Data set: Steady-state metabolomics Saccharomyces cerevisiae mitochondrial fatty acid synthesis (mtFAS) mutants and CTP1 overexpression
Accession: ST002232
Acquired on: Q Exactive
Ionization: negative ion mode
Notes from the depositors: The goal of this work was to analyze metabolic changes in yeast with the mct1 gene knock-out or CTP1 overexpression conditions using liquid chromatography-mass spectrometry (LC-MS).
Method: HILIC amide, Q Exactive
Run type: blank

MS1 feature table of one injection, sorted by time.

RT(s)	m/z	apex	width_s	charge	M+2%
323	185.047	3.4e6	6	-	-
323	160.063	3.4e6	10	-	-
323	144.020	3.3e6	3	-	-
323	186.042	3.1e6	3	-	-
323	212.058	2.9e6	10	-	-
323	111.020	2.9e6	8	-	-
323	148.063	2.8e6	10	-	-
323	197.058	2.8e6	6	-	-
323	97.005	2.7e6	2	-	-
323	198.042	2.7e6	4	-	-
323	129.033	2.5e6	2	-	-
323	106.046	2.5e6	2	-	-
323	156.032	2.4e6	2	-	-
323	133.016	2.4e6	2	-	-
323	162.031	2.3e6	6	-	-
323	119.036	2.3e6	3	-	-
323	77.014	2.1e6	6	-	-
323	171.031	2.1e6	2	-	-
323	189.042	2.1e6	5	-	-
323	154.041	2.0e6	3	-	-
323	208.063	1.9e6	6	-	-
323	173.066	1.9e6	6	-	-
323	114.010	1.8e6	5	-	-
323	168.032	1.8e6	7	-	-
323	142.016	1.7e6	3	-	-
323	177.042	1.7e6	10	-	-
323	108.034	1.6e6	2	-	-
323	123.031	1.6e6	4	-	-
323	175.026	1.5e6	2	-	-
323	230.068	1.5e6	11	-	-
323	221.058	1.5e6	5	-	-
323	167.036	1.4e6	6	-	-
323	183.031	1.4e6	5	-	-
323	183.042	1.3e6	4	-	-
323	137.047	1.3e6	3	-	-
323	106.078	1.3e6	3	-	-
323	169.039	1.1e6	5	-	-
323	106.018	1.0e6	3	-	-
323	132.034	1.0e6	2	-	-
323	160.027	9.7e5	8	-	-
